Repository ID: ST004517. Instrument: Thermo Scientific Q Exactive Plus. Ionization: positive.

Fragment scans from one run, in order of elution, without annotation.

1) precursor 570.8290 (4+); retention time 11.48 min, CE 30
mz = { 168.1070, 177.1122, 193.0496, 199.1253, 221.1388, 237.0760, 281.1021, 325.1284, 355.2639, 373.2740 };
rel_int = { 124, 675, 710, 254, 323, 999, 241, 170, 344, 235 };

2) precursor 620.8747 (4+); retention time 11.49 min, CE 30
mz = { 177.1120, 193.0495, 199.1252, 221.1385, 237.0758, 238.0792, 281.1020, 325.1282, 616.8698, 617.1188 };
rel_int = { 368, 703, 106, 195, 999, 125, 211, 114, 140, 90 };

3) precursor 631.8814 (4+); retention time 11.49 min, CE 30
mz = { 177.1122, 193.0496, 199.1254, 221.1385, 237.0759, 238.0792, 281.1021, 325.1284, 627.6251, 627.8763 };
rel_int = { 364, 756, 105, 199, 999, 129, 149, 85, 94, 144 };

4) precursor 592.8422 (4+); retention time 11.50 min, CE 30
mz = { 168.1067, 177.1122, 193.0495, 199.1253, 221.1387, 237.0760, 238.0798, 281.1021, 325.1287, 431.2777 };
rel_int = { 141, 702, 598, 266, 327, 999, 146, 227, 157, 200 };

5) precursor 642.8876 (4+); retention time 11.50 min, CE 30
mz = { 177.1122, 193.0497, 199.1254, 221.1387, 237.0760, 238.0794, 281.1023, 325.1286, 638.6332, 638.8834 };
rel_int = { 354, 717, 118, 187, 999, 136, 203, 118, 95, 128 };

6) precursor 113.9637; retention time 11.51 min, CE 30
mz = { 54.0091, 67.7608, 67.8389, 76.7245, 90.8350, 94.8979, 97.4213, 97.4277, 110.2079 };
rel_int = { 141, 115, 999, 109, 119, 111, 292, 263, 113 };

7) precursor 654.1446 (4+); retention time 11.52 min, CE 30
mz = { 193.0496, 199.1252, 221.1386, 237.0760, 238.0793, 281.1023, 325.1287, 649.8888, 650.1389, 654.1464 };
rel_int = { 699, 124, 214, 999, 130, 219, 150, 173, 129, 136 };

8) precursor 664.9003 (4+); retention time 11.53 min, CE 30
mz = { 193.0497, 221.1387, 237.0760, 238.0794, 281.1022, 325.1284, 369.1547, 660.6449, 660.8956, 664.9044 };
rel_int = { 640, 210, 999, 132, 314, 179, 125, 127, 173, 134 };

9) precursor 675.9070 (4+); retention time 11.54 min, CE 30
mz = { 193.0495, 199.1252, 221.1385, 237.0758, 238.0793, 281.1021, 325.1283, 671.6533, 671.9021, 675.9103 };
rel_int = { 642, 114, 191, 999, 127, 203, 144, 131, 194, 168 };

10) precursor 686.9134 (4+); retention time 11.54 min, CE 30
mz = { 193.0495, 221.1385, 237.0758, 238.0791, 281.1021, 325.1284, 369.1545, 682.9084, 683.1582, 686.9146 };
rel_int = { 634, 174, 999, 131, 300, 172, 116, 143, 131, 127 };

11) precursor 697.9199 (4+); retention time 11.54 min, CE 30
mz = { 193.0496, 199.1254, 221.1386, 237.0758, 238.0792, 281.1022, 325.1288, 693.9154, 694.1641, 697.9211 };
rel_int = { 632, 115, 185, 999, 119, 230, 138, 203, 141, 153 };

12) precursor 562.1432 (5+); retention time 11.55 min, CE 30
mz = { 193.0495, 199.1252, 221.1386, 237.0758, 238.0793, 243.1513, 281.1020, 325.1285, 369.1542, 413.1800 };
rel_int = { 756, 134, 260, 999, 119, 99, 335, 192, 160, 95 };

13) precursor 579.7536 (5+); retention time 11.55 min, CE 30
mz = { 199.1252, 221.1385, 237.0758, 238.0794, 243.1515, 281.1020, 325.1284, 369.1541, 720.1862, 720.4354 };
rel_int = { 175, 265, 999, 119, 84, 188, 132, 81, 87, 84 };

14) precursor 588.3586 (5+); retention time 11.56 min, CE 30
mz = { 221.1383, 237.0758, 281.1021, 355.2632, 356.2667, 373.2738, 374.2772, 391.2842, 464.1342, 731.1906 };
rel_int = { 192, 776, 131, 999, 160, 823, 144, 137, 258, 97 };

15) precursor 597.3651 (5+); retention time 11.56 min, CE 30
mz = { 221.1385, 237.0758, 238.0791, 243.1517, 265.1647, 281.1019, 325.1284, 369.1547, 741.9483, 742.1987 };
rel_int = { 241, 999, 96, 77, 69, 187, 113, 78, 86, 87 };

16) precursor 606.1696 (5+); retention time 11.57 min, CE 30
mz = { 221.1384, 237.0759, 238.0793, 243.1515, 281.1021, 325.1284, 369.1547, 602.7661, 753.2040, 753.4559 };
rel_int = { 228, 999, 122, 70, 213, 146, 108, 99, 103, 101 };

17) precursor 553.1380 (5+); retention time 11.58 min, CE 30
mz = { 193.0496, 221.1388, 237.0759, 238.0794, 281.1023, 325.1284, 385.0919, 386.0951, 430.1217, 518.1740 };
rel_int = { 819, 341, 841, 315, 377, 370, 238, 716, 999, 770 };

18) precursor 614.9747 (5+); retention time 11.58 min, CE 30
mz = { 221.1387, 237.0760, 238.0792, 243.1517, 265.1648, 281.1023, 325.1284, 369.1550, 611.5706, 611.7705 };
rel_int = { 305, 999, 118, 112, 94, 299, 173, 130, 167, 101 };

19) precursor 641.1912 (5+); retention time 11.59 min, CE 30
mz = { 221.1386, 237.0759, 238.0794, 243.1512, 265.1644, 281.1021, 325.1284, 369.1548, 637.9845, 638.1882 };
rel_int = { 330, 999, 134, 111, 100, 407, 275, 152, 175, 152 };

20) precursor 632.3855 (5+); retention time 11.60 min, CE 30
mz = { 221.1385, 237.0759, 238.0793, 243.1516, 265.1645, 281.1021, 325.1284, 369.1544, 629.1809, 629.3812 };
rel_int = { 363, 999, 111, 132, 108, 399, 270, 161, 144, 96 };

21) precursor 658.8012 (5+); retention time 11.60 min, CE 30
mz = { 237.0758, 238.0794, 243.1515, 265.1646, 281.1019, 325.1282, 369.1544, 655.4022, 655.5966, 655.7968 };
rel_int = { 999, 117, 111, 95, 338, 204, 127, 88, 172, 146 };

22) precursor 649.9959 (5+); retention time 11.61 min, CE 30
mz = { 237.0759, 238.0793, 243.1516, 265.1644, 281.1021, 325.1283, 369.1545, 413.1795, 646.7910, 646.9918 };
rel_int = { 999, 131, 114, 111, 526, 302, 215, 116, 178, 142 };

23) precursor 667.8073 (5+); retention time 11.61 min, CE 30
mz = { 237.0759, 238.0794, 243.1514, 265.1650, 281.1021, 325.1283, 369.1548, 664.4019, 664.6012, 667.8060 };
rel_int = { 999, 115, 156, 117, 375, 268, 148, 226, 165, 134 };

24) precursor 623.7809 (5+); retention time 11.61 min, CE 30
mz = { 221.1387, 237.0759, 238.0792, 243.1516, 265.1646, 281.1022, 283.1752, 325.1288, 369.1548, 413.1811 };
rel_int = { 366, 999, 126, 137, 109, 361, 76, 219, 157, 85 };

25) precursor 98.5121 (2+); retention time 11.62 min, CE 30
mz = { 57.9354, 70.0655, 71.0498, 72.9376, 79.0545, 81.0702, 87.0041, 90.9477, 113.9637, 131.9742 };
rel_int = { 254, 173, 107, 311, 358, 999, 237, 125, 194, 145 };

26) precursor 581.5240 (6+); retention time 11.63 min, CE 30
mz = { 243.1517, 251.6650, 265.1644, 281.1023, 282.1060, 283.1756, 325.1288, 369.1551, 413.1820, 431.1255 };
rel_int = { 367, 141, 234, 999, 133, 209, 731, 511, 265, 188 };

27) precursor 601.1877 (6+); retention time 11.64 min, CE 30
mz = { 263.0917, 265.1644, 281.1023, 283.1746, 309.1914, 325.1286, 327.2012, 369.1551, 413.1806, 601.1897 };
rel_int = { 9, 18, 57, 12, 10, 42, 9, 28, 14, 999 };

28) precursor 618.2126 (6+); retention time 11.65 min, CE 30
mz = { 265.1649, 281.1023, 282.1055, 283.1752, 309.1913, 325.1288, 327.2010, 353.2181, 369.1550, 413.1812 };
rel_int = { 299, 999, 164, 216, 153, 760, 162, 160, 437, 246 };

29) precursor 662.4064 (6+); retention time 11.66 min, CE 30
mz = { 281.1024, 282.1056, 283.1752, 307.1180, 309.1913, 325.1286, 327.2014, 353.2178, 369.1549, 413.1807 };
rel_int = { 999, 145, 202, 154, 145, 721, 160, 129, 401, 205 };

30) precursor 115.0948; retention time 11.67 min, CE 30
mz = { 68.0554, 68.0594, 73.0114, 109.9897 };
rel_int = { 546, 999, 263, 239 };

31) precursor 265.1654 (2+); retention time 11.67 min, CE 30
mz = { 63.1847, 69.1683, 69.1714, 73.0289, 81.0704, 89.0597, 97.4260, 149.0238, 162.7197, 193.0496 };
rel_int = { 364, 696, 357, 620, 439, 738, 485, 610, 391, 999 };

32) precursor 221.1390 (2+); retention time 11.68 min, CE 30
mz = { 73.0290, 89.0598, 107.3605, 109.1014, 111.0808, 119.0493, 121.0647, 163.1114, 175.1479, 193.1596 };
rel_int = { 967, 999, 801, 943, 880, 918, 883, 943, 939, 801 };

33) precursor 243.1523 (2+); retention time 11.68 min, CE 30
mz = { 60.4198, 68.0428, 73.0289, 80.0546, 97.4224, 102.6340, 109.1260, 118.2970, 250.7586, 336.3811 };
rel_int = { 172, 999, 222, 230, 521, 172, 225, 164, 212, 174 };

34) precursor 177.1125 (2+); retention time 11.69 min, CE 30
mz = { 60.5570, 88.0214, 89.0600, 95.0855, 107.0855, 121.1012, 128.9506, 146.9613, 148.9776, 149.0234 };
rel_int = { 88, 449, 88, 92, 138, 250, 144, 164, 92, 999 };

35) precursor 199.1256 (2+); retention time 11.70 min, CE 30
mz = { 68.2690, 68.2729, 69.0703, 111.1167, 128.9505, 130.9664, 146.9612, 148.9768, 158.9615, 176.9592 };
rel_int = { 186, 319, 682, 502, 445, 392, 472, 999, 184, 582 };

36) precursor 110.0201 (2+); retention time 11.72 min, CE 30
mz = { 53.5677, 68.3867, 73.3144, 79.2611, 82.4434, 96.9459, 97.4240, 121.7329, 168.2102, 189.2781 };
rel_int = { 248, 999, 276, 249, 249, 253, 793, 269, 264, 265 };

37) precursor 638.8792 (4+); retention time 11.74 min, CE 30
mz = { 176.0756, 177.1122, 193.0497, 199.1255, 221.1387, 237.0760, 243.1514, 281.1022, 325.1288, 369.1548 };
rel_int = { 273, 999, 737, 259, 463, 651, 173, 602, 369, 244 };

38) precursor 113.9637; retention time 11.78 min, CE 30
mz = { 55.8998, 86.7285, 97.4250, 106.2089 };
rel_int = { 129, 145, 999, 153 };

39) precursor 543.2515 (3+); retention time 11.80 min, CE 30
mz = { 124.0807, 133.0858, 149.0234, 177.1122, 193.0493, 221.1385, 425.1776, 443.1881, 461.1986, 497.2198 };
rel_int = { 275, 999, 320, 565, 352, 239, 277, 914, 252, 629 };

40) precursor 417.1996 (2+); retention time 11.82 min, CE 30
mz = { 68.1401, 89.0598, 133.0856, 184.0443, 193.0489, 206.0573, 206.5588, 303.1147, 325.1282, 385.0918 };
rel_int = { 61, 140, 57, 210, 55, 999, 189, 117, 182, 70 };

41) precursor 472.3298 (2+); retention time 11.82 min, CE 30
mz = { 73.0288, 87.0441, 89.0597, 110.0362, 117.0908, 133.0857, 149.0232, 177.1126, 193.0495, 385.0928 };
rel_int = { 235, 326, 999, 342, 388, 657, 212, 188, 263, 153 };

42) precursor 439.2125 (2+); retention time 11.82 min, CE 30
mz = { 89.0596, 133.0856, 184.0441, 206.0573, 206.5590, 325.1279, 347.1411, 347.6426, 385.0912, 429.1185 };
rel_int = { 154, 71, 231, 999, 233, 224, 195, 61, 99, 59 };

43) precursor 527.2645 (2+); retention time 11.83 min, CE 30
mz = { 87.0442, 89.0598, 110.0362, 133.0859, 149.0235, 193.0495, 206.0576, 237.0757, 385.0918, 429.1180 };
rel_int = { 206, 811, 763, 442, 349, 999, 247, 393, 360, 238 };

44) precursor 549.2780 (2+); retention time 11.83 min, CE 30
mz = { 89.0597, 110.0362, 133.0857, 149.0233, 193.0494, 206.0574, 237.0757, 385.0916, 429.1177, 435.7381 };
rel_int = { 583, 524, 349, 363, 999, 215, 460, 325, 290, 187 };

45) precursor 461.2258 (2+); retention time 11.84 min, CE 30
mz = { 89.0598, 133.0858, 184.0442, 193.0497, 206.0575, 206.5593, 325.1281, 347.1415, 369.1545, 385.0920 };
rel_int = { 231, 103, 252, 88, 999, 200, 118, 175, 117, 134 };

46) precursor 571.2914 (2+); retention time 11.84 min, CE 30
mz = { 87.0441, 89.0597, 110.0362, 133.0858, 149.0234, 193.0495, 206.0574, 237.0758, 385.0917, 429.1179 };
rel_int = { 180, 782, 619, 473, 390, 999, 306, 504, 356, 430 };

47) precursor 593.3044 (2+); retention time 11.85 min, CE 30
mz = { 87.0441, 89.0597, 110.0362, 133.0858, 149.0233, 193.0494, 206.0573, 237.0757, 385.0915, 429.1177 };
rel_int = { 233, 893, 654, 607, 390, 999, 347, 532, 439, 566 };

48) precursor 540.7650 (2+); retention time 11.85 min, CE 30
mz = { 87.0441, 89.0597, 110.0362, 133.0857, 149.0234, 193.0494, 206.0573, 237.0757, 385.0916, 429.1184 };
rel_int = { 243, 882, 728, 560, 422, 999, 617, 572, 235, 251 };

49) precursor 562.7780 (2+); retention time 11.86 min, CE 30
mz = { 87.0441, 89.0597, 110.0362, 133.0857, 149.0233, 177.1120, 193.0494, 206.0574, 237.0757, 429.1177 };
rel_int = { 276, 999, 668, 634, 385, 251, 854, 584, 415, 283 };

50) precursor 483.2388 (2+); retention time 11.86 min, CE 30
mz = { 89.0597, 117.0908, 133.0858, 162.1124, 184.0441, 206.0573, 206.5590, 347.1412, 369.1541, 385.0916 };
rel_int = { 300, 247, 150, 302, 231, 999, 199, 160, 193, 147 };

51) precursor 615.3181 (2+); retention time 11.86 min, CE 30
mz = { 87.0441, 89.0597, 110.0361, 133.0858, 149.0233, 193.0494, 206.0574, 237.0757, 385.0917, 429.1177 };
rel_int = { 306, 999, 688, 758, 412, 871, 465, 432, 385, 579 };

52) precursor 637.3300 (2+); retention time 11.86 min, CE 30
mz = { 89.0597, 110.0362, 133.0858, 149.0234, 177.1121, 193.0495, 206.0574, 237.0758, 385.0916, 429.1180 };
rel_int = { 999, 657, 805, 367, 346, 750, 461, 384, 391, 545 };

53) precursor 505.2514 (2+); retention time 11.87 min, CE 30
mz = { 89.0598, 133.0858, 184.0443, 206.0575, 206.5592, 347.1410, 369.1548, 385.0920, 391.1677, 399.6810 };
rel_int = { 385, 208, 242, 999, 194, 120, 142, 155, 165, 129 };

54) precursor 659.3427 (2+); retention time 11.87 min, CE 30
mz = { 102.0675, 110.0362, 133.0859, 149.0234, 177.1121, 193.0496, 206.0575, 237.0759, 385.0918, 429.1180 };
rel_int = { 216, 656, 999, 350, 450, 732, 638, 391, 376, 609 };

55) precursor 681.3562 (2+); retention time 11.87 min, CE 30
mz = { 110.0362, 133.0859, 149.0235, 177.1122, 184.0443, 193.0496, 206.0575, 237.0759, 385.0917, 429.1180 };
rel_int = { 693, 999, 424, 426, 229, 739, 623, 390, 401, 586 };

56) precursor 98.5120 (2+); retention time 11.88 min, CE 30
mz = { 56.9428, 57.9355, 67.9410, 72.9376, 79.0546, 81.0701, 87.0041, 90.9477, 113.9637, 131.9742 };
rel_int = { 265, 659, 522, 905, 289, 999, 891, 253, 747, 481 };

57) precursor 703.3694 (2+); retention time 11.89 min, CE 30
mz = { 110.0362, 133.0858, 149.0234, 177.1121, 184.0443, 193.0496, 206.0575, 237.0759, 385.0919, 429.1180 };
rel_int = { 602, 999, 366, 474, 215, 646, 684, 323, 360, 493 };

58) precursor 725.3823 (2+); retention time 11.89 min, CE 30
mz = { 110.0363, 133.0859, 149.0235, 177.1122, 184.0443, 193.0496, 206.0576, 237.0759, 385.0920, 429.1181 };
rel_int = { 574, 999, 365, 431, 230, 685, 665, 334, 448, 524 };

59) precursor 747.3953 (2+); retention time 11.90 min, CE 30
mz = { 110.0363, 133.0859, 149.0235, 177.1122, 184.0443, 193.0496, 206.0575, 237.0759, 385.0919, 429.1182 };
rel_int = { 497, 999, 335, 414, 253, 601, 734, 307, 387, 464 };

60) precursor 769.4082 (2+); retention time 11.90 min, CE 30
mz = { 110.0362, 133.0859, 149.0235, 177.1122, 184.0443, 193.0496, 206.0575, 237.0760, 385.0920, 429.1182 };
rel_int = { 467, 999, 400, 463, 288, 725, 737, 329, 498, 562 };
